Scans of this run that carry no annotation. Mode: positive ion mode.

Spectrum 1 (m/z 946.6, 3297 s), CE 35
872.4 (1.000) 665.5 (0.713) 871.4 (0.654) 857.7 (0.570) 595.4 (0.502) 858.6 (0.478) 928.2 (0.468) 667.3 (0.448) 928.8 (0.419) 532.4 (0.382) 663.5 (0.338) 689.7 (0.303) 743.0 (0.298) 632.9 (0.262) 651.6 (0.224) 899.8 (0.215) 829.7 (0.209) 648.5 (0.209) 690.5 (0.202) 918.9 (0.200) 604.3 (0.198) 901.6 (0.178) 607.2 (0.169) 815.7 (0.168) 927.2 (0.167) 892.3 (0.141) 732.5 (0.138) 634.0 (0.131)

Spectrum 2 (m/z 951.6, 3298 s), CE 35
695.3 (1.000) 659.4 (0.478) 789.5 (0.173) 533.2 (0.111) 497.2 (0.053) 696.3 (0.037) 405.2 (0.023)

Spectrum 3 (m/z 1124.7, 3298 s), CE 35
1066.6 (1.000) 1065.6 (0.333) 1106.7 (0.224) 1105.8 (0.100) 995.5 (0.064) 1038.6 (0.040) 1096.8 (0.029) 994.6 (0.028) 864.6 (0.026)

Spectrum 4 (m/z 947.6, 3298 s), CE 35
873.5 (1.000) 665.7 (0.611) 722.3 (0.591) 739.5 (0.539) 486.2 (0.469) 929.6 (0.432) 835.8 (0.412) 690.6 (0.398) 667.5 (0.393) 655.5 (0.383) 889.5 (0.367) 669.2 (0.362) 691.5 (0.316) 666.4 (0.274) 567.4 (0.269) 930.4 (0.251) 858.1 (0.236) 609.3 (0.198) 901.6 (0.198) 637.6 (0.185) 664.6 (0.171) 928.7 (0.146) 652.5 (0.142) 807.6 (0.142) 932.6 (0.139) 913.0 (0.137) 643.3 (0.136) 387.3 (0.136)

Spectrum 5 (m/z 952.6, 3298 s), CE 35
695.3 (1.000) 696.3 (0.576) 659.3 (0.488) 660.3 (0.242) 789.5 (0.118) 790.5 (0.101) 533.2 (0.101) 534.3 (0.061) 497.3 (0.046) 498.4 (0.024) 405.2 (0.023)

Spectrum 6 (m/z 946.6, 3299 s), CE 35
872.5 (1.000) 689.5 (0.969) 857.4 (0.887) 871.3 (0.852) 595.4 (0.448) 927.9 (0.392) 665.5 (0.384) 647.8 (0.275) 741.7 (0.273) 335.7 (0.271) 716.9 (0.255) 668.5 (0.244) 653.3 (0.240) 560.3 (0.232) 746.4 (0.228) 652.4 (0.227) 874.3 (0.215) 491.1 (0.203) 590.1 (0.197) 667.2 (0.190) 522.8 (0.189) 649.6 (0.181) 846.5 (0.178) 301.2 (0.169) 575.5 (0.169) 829.6 (0.167) 900.0 (0.162) 885.7 (0.161)

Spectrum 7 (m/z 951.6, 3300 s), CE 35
695.2 (1.000) 659.3 (0.435) 789.4 (0.153) 533.3 (0.112) 497.3 (0.043) 696.4 (0.030)

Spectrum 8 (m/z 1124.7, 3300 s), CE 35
1066.6 (1.000) 1065.6 (0.500) 1106.6 (0.261) 1105.6 (0.123) 995.5 (0.079) 1096.7 (0.043) 1038.6 (0.038) 994.6 (0.038) 1095.6 (0.021) 899.5 (0.020)

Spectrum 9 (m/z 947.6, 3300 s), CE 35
929.7 (1.000) 873.5 (0.944) 665.4 (0.750) 722.4 (0.540) 635.7 (0.517) 739.5 (0.495) 669.1 (0.451) 592.4 (0.448) 689.5 (0.437) 422.3 (0.368) 583.9 (0.342) 690.6 (0.319) 917.6 (0.287) 889.5 (0.287) 653.7 (0.283) 706.6 (0.253) 760.6 (0.249) 785.3 (0.214) 537.1 (0.214) 668.3 (0.206) 655.4 (0.200) 877.8 (0.197) 919.5 (0.197) 569.7 (0.191) 901.6 (0.183) 830.7 (0.182) 553.4 (0.180) 787.6 (0.176)

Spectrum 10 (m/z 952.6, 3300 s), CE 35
696.3 (1.000) 695.3 (0.759) 660.4 (0.439) 659.4 (0.387) 790.4 (0.167) 533.3 (0.121) 534.3 (0.093) 789.4 (0.090) 497.3 (0.058) 498.4 (0.043) 405.1 (0.033) 697.3 (0.023)

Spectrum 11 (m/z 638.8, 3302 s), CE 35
607.2 (1.000) 427.2 (0.646) 395.3 (0.245) 426.2 (0.229) 621.8 (0.174) 394.5 (0.161) 195.1 (0.159) 620.3 (0.153) 599.7 (0.118) 448.0 (0.114) 610.7 (0.104) 609.9 (0.104) 593.3 (0.101) 507.3 (0.101) 611.9 (0.101) 570.9 (0.093) 541.6 (0.086) 540.0 (0.082) 583.4 (0.080) 595.0 (0.071) 436.5 (0.070) 425.1 (0.068) 357.2 (0.063) 464.2 (0.058) 502.2 (0.058) 607.8 (0.053) 597.8 (0.052) 310.4 (0.048)

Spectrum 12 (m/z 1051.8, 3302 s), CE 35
934.6 (1.000) 832.3 (0.419) 682.1 (0.313) 884.1 (0.300) 981.0 (0.261) 842.6 (0.258) 895.5 (0.250) 773.5 (0.243) 907.3 (0.218) 583.2 (0.209) 816.7 (0.174) 1023.7 (0.132) 480.9 (0.125)

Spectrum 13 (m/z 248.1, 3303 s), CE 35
206.0 (1.000) 219.2 (0.193) 220.0 (0.172) 213.0 (0.169) 210.1 (0.156) 215.9 (0.118) 182.0 (0.103) 227.2 (0.099) 135.2 (0.095) 118.3 (0.083) 162.2 (0.068) 211.0 (0.066) 181.0 (0.051) 130.2 (0.050) 82.4 (0.040) 205.1 (0.038) 84.3 (0.037) 178.2 (0.036) 170.3 (0.033) 165.3 (0.030) 193.2 (0.027) 231.3 (0.027) 142.3 (0.025)

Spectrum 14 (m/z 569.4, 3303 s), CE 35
541.2 (1.000) 547.8 (0.937) 548.5 (0.270) 542.0 (0.104) 519.6 (0.095) 539.4 (0.084) 561.3 (0.069) 505.5 (0.059) 491.7 (0.058) 514.7 (0.053) 464.3 (0.052) 407.9 (0.051) 553.5 (0.049) 441.4 (0.043) 557.2 (0.035) 510.8 (0.030) 440.3 (0.030) 490.1 (0.028) 524.1 (0.027) 471.2 (0.026) 410.0 (0.026) 482.9 (0.024) 543.0 (0.024) 424.5 (0.023) 558.0 (0.022) 563.1 (0.021)

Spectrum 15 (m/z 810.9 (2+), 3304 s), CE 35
736.3 (1.000) 737.0 (0.944) 679.8 (0.662) 680.5 (0.372) 788.0 (0.263) 722.5 (0.258) 1164.5 (0.257) 666.1 (0.187) 1165.5 (0.175) 1065.4 (0.141) 793.6 (0.130) 1222.6 (0.106) 1221.6 (0.101) 727.6 (0.095) 1066.5 (0.090) 456.1 (0.065) 538.2 (0.062) 994.3 (0.060) 802.2 (0.056) 801.4 (0.050) 792.8 (0.046) 1166.6 (0.043) 995.4 (0.043) 308.2 (0.042) 609.2 (0.040) 1358.6 (0.038) 780.4 (0.036) 728.4 (0.034)

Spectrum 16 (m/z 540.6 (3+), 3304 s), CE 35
736.3 (1.000) 491.1 (0.562) 509.6 (0.191) 497.8 (0.181) 524.6 (0.172) 406.4 (0.136) 808.5 (0.120) 456.5 (0.105) 523.0 (0.101) 1222.8 (0.090) 582.7 (0.086) 679.7 (0.086) 531.8 (0.084) 483.9 (0.077) 326.9 (0.067) 964.3 (0.064) 1065.2 (0.063) 505.8 (0.061) 745.9 (0.056) 533.4 (0.053) 1204.9 (0.051) 508.9 (0.044) 507.3 (0.043) 461.3 (0.042) 573.4 (0.041) 737.0 (0.039) 557.3 (0.033) 439.9 (0.031)

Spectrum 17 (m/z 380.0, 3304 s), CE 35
311.9 (1.000) 310.2 (0.020)

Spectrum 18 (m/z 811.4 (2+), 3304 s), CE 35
737.0 (1.000) 736.4 (0.714) 680.4 (0.552) 679.7 (0.272) 788.2 (0.252) 666.1 (0.218) 1165.5 (0.196) 1164.5 (0.178) 722.7 (0.166) 801.8 (0.104) 1065.5 (0.095) 793.9 (0.088) 1066.5 (0.081) 1221.5 (0.078) 727.9 (0.076) 1222.5 (0.073) 723.4 (0.069) 789.1 (0.067) 793.1 (0.064) 1166.6 (0.059) 994.4 (0.051) 995.4 (0.044) 666.9 (0.042) 308.3 (0.039) 737.9 (0.038) 681.4 (0.033) 538.2 (0.032) 456.0 (0.025)

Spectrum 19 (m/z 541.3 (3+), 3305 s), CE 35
736.7 (1.000) 491.4 (0.127) 737.4 (0.083) 509.8 (0.083) 680.1 (0.059) 525.9 (0.049) 497.9 (0.035) 583.0 (0.028) 529.4 (0.020)

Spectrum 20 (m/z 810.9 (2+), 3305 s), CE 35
736.5 (1.000) 679.7 (0.327) 680.4 (0.224) 1164.5 (0.163) 722.5 (0.123) 787.8 (0.118) 788.4 (0.095) 1165.5 (0.094) 793.1 (0.085) 665.8 (0.083) 666.5 (0.081) 1065.4 (0.080) 1221.6 (0.079) 994.4 (0.047) 737.4 (0.045) 727.6 (0.042) 1066.5 (0.036) 801.6 (0.034) 1222.6 (0.033) 308.2 (0.029)

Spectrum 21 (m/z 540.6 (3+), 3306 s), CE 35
736.2 (1.000) 680.3 (0.468) 523.3 (0.459) 506.0 (0.442) 453.8 (0.341) 491.4 (0.332) 522.2 (0.317) 525.6 (0.314) 409.8 (0.279) 884.6 (0.276) 736.8 (0.264) 339.5 (0.263) 357.3 (0.235) 499.9 (0.190) 808.4 (0.170) 1164.6 (0.151) 727.9 (0.132) 725.4 (0.083) 936.4 (0.083) 327.1 (0.067) 811.6 (0.062) 556.3 (0.048) 1136.6 (0.045) 227.4 (0.041) 584.5 (0.041) 242.1 (0.036) 760.4 (0.035)

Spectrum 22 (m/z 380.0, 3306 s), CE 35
312.0 (1.000) 311.1 (0.265) 310.0 (0.059)

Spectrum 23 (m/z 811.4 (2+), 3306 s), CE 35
736.7 (1.000) 680.2 (0.532) 737.3 (0.379) 788.5 (0.211) 666.2 (0.200) 680.9 (0.166) 1165.5 (0.154) 722.7 (0.152) 794.1 (0.119) 1164.5 (0.080) 1222.5 (0.076) 1066.4 (0.074) 802.1 (0.072) 723.4 (0.062) 728.0 (0.053) 1166.6 (0.047) 738.0 (0.036) 995.4 (0.035) 1221.7 (0.035) 793.2 (0.033) 1065.6 (0.033) 658.3 (0.030) 671.5 (0.028) 538.3 (0.028) 308.1 (0.027) 994.3 (0.025) 456.2 (0.023) 1223.6 (0.023)

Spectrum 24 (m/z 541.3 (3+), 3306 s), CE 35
736.7 (1.000) 491.5 (0.116) 509.7 (0.113) 737.4 (0.102) 680.2 (0.071) 525.8 (0.066) 583.1 (0.030) 453.9 (0.024) 497.6 (0.024) 498.3 (0.023) 482.3 (0.021)

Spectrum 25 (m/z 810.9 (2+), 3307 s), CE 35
736.5 (1.000) 679.7 (0.340) 680.4 (0.215) 1164.5 (0.165) 722.6 (0.132) 737.4 (0.125) 1165.6 (0.103) 665.8 (0.101) 787.7 (0.096) 1221.6 (0.066) 788.5 (0.066) 1065.5 (0.065) 793.5 (0.060) 792.8 (0.056) 1222.6 (0.049) 1066.5 (0.047) 994.4 (0.046) 727.7 (0.045) 801.7 (0.044) 666.6 (0.042) 308.3 (0.035) 456.2 (0.026) 555.2 (0.021)

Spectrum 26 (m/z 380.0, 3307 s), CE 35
311.9 (1.000)

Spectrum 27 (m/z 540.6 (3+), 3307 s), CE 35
736.4 (1.000) 491.4 (0.486) 397.6 (0.374) 825.3 (0.293) 440.2 (0.280) 1050.4 (0.228) 664.1 (0.179) 327.3 (0.152) 241.1 (0.110) 680.3 (0.057) 294.3 (0.052)

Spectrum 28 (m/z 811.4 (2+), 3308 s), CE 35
736.7 (1.000) 680.1 (0.554) 737.4 (0.355) 788.3 (0.302) 1165.5 (0.202) 666.1 (0.156) 681.0 (0.119) 1164.5 (0.106) 722.8 (0.102) 1066.5 (0.088) 1222.6 (0.083) 793.1 (0.080) 1221.6 (0.074) 802.0 (0.071) 728.4 (0.071) 794.1 (0.063) 723.5 (0.061) 1065.5 (0.049) 1166.5 (0.046) 308.2 (0.035) 995.2 (0.026) 421.3 (0.025) 1359.7 (0.025) 1223.6 (0.023) 1067.6 (0.022) 672.0 (0.021) 667.0 (0.021) 727.4 (0.020)

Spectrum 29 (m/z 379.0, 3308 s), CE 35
310.9 (1.000) 309.9 (0.337)

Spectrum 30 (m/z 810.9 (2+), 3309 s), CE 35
736.3 (1.000) 680.0 (0.843) 736.9 (0.803) 1164.6 (0.316) 722.6 (0.301) 666.1 (0.248) 788.5 (0.172) 787.8 (0.170) 793.3 (0.160) 1165.5 (0.158) 1065.5 (0.129) 1221.6 (0.116) 801.6 (0.086) 994.5 (0.081) 1222.5 (0.077) 728.0 (0.068) 1166.5 (0.063) 1066.5 (0.058) 680.9 (0.058) 727.3 (0.052) 308.2 (0.046) 538.2 (0.039) 456.2 (0.036) 438.9 (0.036) 780.4 (0.030) 671.5 (0.030) 723.5 (0.030) 995.5 (0.028)

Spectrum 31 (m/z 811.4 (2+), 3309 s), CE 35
736.9 (1.000) 680.2 (0.332) 1165.4 (0.153) 788.4 (0.136) 666.2 (0.124) 680.9 (0.111) 722.7 (0.109) 793.8 (0.081) 1222.5 (0.062) 737.9 (0.057) 1164.4 (0.056) 1066.4 (0.052) 1166.6 (0.048) 995.4 (0.032) 1065.3 (0.031) 802.4 (0.031) 667.0 (0.027) 723.5 (0.024) 727.7 (0.023) 728.4 (0.022) 1221.6 (0.022)

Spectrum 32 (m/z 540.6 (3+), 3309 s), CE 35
736.3 (1.000) 327.3 (0.269) 497.6 (0.173) 404.7 (0.168) 326.0 (0.066) 679.7 (0.061) 512.5 (0.061) 657.4 (0.052) 509.2 (0.042) 532.6 (0.041) 1137.0 (0.039) 480.1 (0.029) 1221.6 (0.024)

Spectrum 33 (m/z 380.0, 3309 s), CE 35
312.0 (1.000) 311.3 (0.284) 310.1 (0.063)

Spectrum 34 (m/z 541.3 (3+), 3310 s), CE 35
736.8 (1.000) 491.5 (0.100) 509.8 (0.071) 525.9 (0.059) 680.2 (0.043) 498.4 (0.026)

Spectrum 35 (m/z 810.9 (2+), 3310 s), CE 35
736.5 (1.000) 680.0 (0.471) 788.0 (0.158) 1164.5 (0.150) 666.2 (0.145) 722.5 (0.145) 1165.5 (0.090) 793.5 (0.078) 1065.5 (0.073) 1221.5 (0.071) 737.4 (0.056) 680.8 (0.048) 728.0 (0.043) 1066.5 (0.036) 994.4 (0.036) 1222.6 (0.035) 792.8 (0.030) 727.3 (0.028) 801.8 (0.025) 1166.6 (0.024) 538.2 (0.022) 308.0 (0.021) 456.1 (0.021)

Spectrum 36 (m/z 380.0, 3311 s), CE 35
311.9 (1.000)

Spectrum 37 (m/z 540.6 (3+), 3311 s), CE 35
736.4 (1.000) 679.8 (0.157) 343.8 (0.144) 383.3 (0.139) 737.1 (0.128) 456.3 (0.072) 495.3 (0.066) 366.4 (0.059) 555.2 (0.058) 501.8 (0.030) 327.3 (0.021)

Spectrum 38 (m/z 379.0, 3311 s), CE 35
310.9 (1.000) 310.0 (0.346)

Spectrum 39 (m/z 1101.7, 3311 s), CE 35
665.2 (1.000) 647.4 (0.326) 1083.5 (0.297) 485.2 (0.207) 1043.4 (0.164) 607.3 (0.112) 891.4 (0.087) 339.2 (0.081) 486.2 (0.078) 970.4 (0.064) 892.4 (0.054) 391.3 (0.042) 372.0 (0.038) 504.3 (0.038) 598.3 (0.034) 745.3 (0.033) 536.2 (0.031) 988.3 (0.031) 632.3 (0.031) 1073.5 (0.028) 646.8 (0.025) 514.2 (0.021) 778.3 (0.020)

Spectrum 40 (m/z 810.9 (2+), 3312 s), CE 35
736.5 (1.000) 680.0 (0.483) 1164.5 (0.163) 666.0 (0.144) 787.8 (0.106) 788.5 (0.104) 1165.5 (0.088) 722.4 (0.080) 1221.5 (0.074) 737.4 (0.072) 1065.4 (0.066) 793.0 (0.054) 723.1 (0.050) 727.7 (0.047) 1222.5 (0.046) 680.9 (0.038) 801.6 (0.036) 994.4 (0.033) 1066.4 (0.032) 793.9 (0.028) 308.2 (0.023)

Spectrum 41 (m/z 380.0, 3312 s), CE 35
312.0 (1.000) 311.1 (0.161) 310.0 (0.028)

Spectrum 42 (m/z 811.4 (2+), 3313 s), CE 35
736.7 (1.000) 680.1 (0.496) 737.4 (0.392) 788.4 (0.305) 1165.6 (0.218) 680.9 (0.206) 722.7 (0.141) 666.1 (0.140) 723.5 (0.096) 794.0 (0.095) 1066.5 (0.092) 1164.5 (0.086) 1222.5 (0.080) 1166.6 (0.068) 1065.4 (0.066) 793.1 (0.055) 667.1 (0.053) 728.2 (0.053) 789.3 (0.043) 802.0 (0.042) 456.1 (0.038) 995.4 (0.035) 1221.5 (0.033) 1223.5 (0.031) 439.3 (0.031) 1067.4 (0.031) 308.1 (0.030) 994.4 (0.028)

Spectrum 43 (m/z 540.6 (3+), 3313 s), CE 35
484.0 (1.000) 425.2 (0.931) 494.2 (0.915) 626.3 (0.658) 427.2 (0.653) 453.7 (0.648) 407.9 (0.488) 379.0 (0.452) 278.1 (0.419) 808.5 (0.357) 523.1 (0.346) 780.6 (0.346) 438.3 (0.252) 423.3 (0.231) 809.7 (0.219) 522.4 (0.156)

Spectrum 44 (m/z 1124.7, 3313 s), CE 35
1066.6 (1.000) 1065.7 (0.525) 1106.7 (0.269) 1105.8 (0.087) 995.7 (0.066) 1038.6 (0.045) 1096.7 (0.040) 994.7 (0.032) 1037.8 (0.022) 864.5 (0.021)

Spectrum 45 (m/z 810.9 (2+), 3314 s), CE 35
736.5 (1.000) 679.8 (0.312) 680.4 (0.240) 666.1 (0.167) 1164.5 (0.151) 787.9 (0.114) 788.5 (0.092) 1165.5 (0.087) 793.2 (0.082) 1065.5 (0.070) 723.1 (0.069) 1221.6 (0.066) 722.3 (0.066) 727.9 (0.066) 1222.5 (0.047) 737.4 (0.045) 994.4 (0.040) 801.6 (0.033) 1066.4 (0.033) 456.2 (0.026) 308.1 (0.026) 794.0 (0.021)

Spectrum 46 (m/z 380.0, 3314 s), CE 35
312.0 (1.000) 311.2 (0.238) 310.0 (0.044)

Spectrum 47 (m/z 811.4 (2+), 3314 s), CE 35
737.0 (1.000) 736.3 (0.723) 680.6 (0.554) 679.7 (0.356) 722.6 (0.229) 666.1 (0.221) 1164.5 (0.205) 788.5 (0.200) 1165.6 (0.176) 793.7 (0.131) 787.8 (0.126) 1065.5 (0.107) 1221.5 (0.101) 801.7 (0.099) 1222.6 (0.073) 1066.5 (0.069) 994.4 (0.063) 728.0 (0.058) 1166.6 (0.055) 723.4 (0.043) 792.7 (0.041) 666.9 (0.037) 308.2 (0.032) 780.1 (0.027) 555.3 (0.027) 456.1 (0.027) 439.3 (0.023) 995.5 (0.022)

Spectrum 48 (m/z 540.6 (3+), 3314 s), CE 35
523.3 (1.000) 525.5 (0.639) 532.3 (0.557) 512.2 (0.547) 400.3 (0.481) 482.9 (0.421) 626.3 (0.269) 497.8 (0.262) 326.9 (0.262) 736.2 (0.259) 681.3 (0.244) 372.4 (0.243) 522.3 (0.233) 463.3 (0.137) 430.0 (0.076)

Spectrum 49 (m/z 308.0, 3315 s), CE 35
280.0 (1.000) 244.1 (0.950) 266.0 (0.497) 202.0 (0.302) 245.1 (0.127) 175.1 (0.109) 209.1 (0.091) 208.1 (0.074) 180.2 (0.040) 216.0 (0.027) 238.0 (0.024)

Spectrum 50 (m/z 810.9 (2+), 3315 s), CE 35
736.5 (1.000) 680.1 (0.472) 1164.5 (0.193) 788.1 (0.154) 666.0 (0.124) 722.6 (0.113) 737.3 (0.092) 793.2 (0.084) 1165.6 (0.083) 1065.5 (0.073) 1221.5 (0.071) 994.4 (0.044) 727.6 (0.042) 1066.4 (0.040) 1222.6 (0.039) 680.9 (0.035) 794.0 (0.028) 801.4 (0.027) 802.0 (0.026) 667.0 (0.025) 671.6 (0.024) 308.4 (0.022) 439.2 (0.021) 728.5 (0.021)

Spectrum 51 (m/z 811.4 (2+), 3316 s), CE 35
736.6 (1.000) 680.1 (0.481) 737.5 (0.371) 788.6 (0.170) 1165.5 (0.163) 680.9 (0.139) 666.5 (0.137) 722.7 (0.133) 1164.5 (0.110) 793.4 (0.101) 1166.6 (0.084) 787.8 (0.079) 1222.6 (0.058) 1066.4 (0.057) 728.0 (0.052) 1221.5 (0.046) 1065.4 (0.043) 665.8 (0.042) 995.4 (0.039) 801.7 (0.039) 456.2 (0.035) 723.5 (0.033) 728.9 (0.031) 994.6 (0.028) 802.5 (0.028) 308.2 (0.025)

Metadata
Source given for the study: Arabidopsis thaliana
Acquired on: LTQ-FT (Thermo Fisher Scientific)
Sample: organism: Arabidopsis thaliana; tissue: leaf; genotype: wild-type
Project: Arabidopsis thaliana leaf metabolite analysis for a software test
Repository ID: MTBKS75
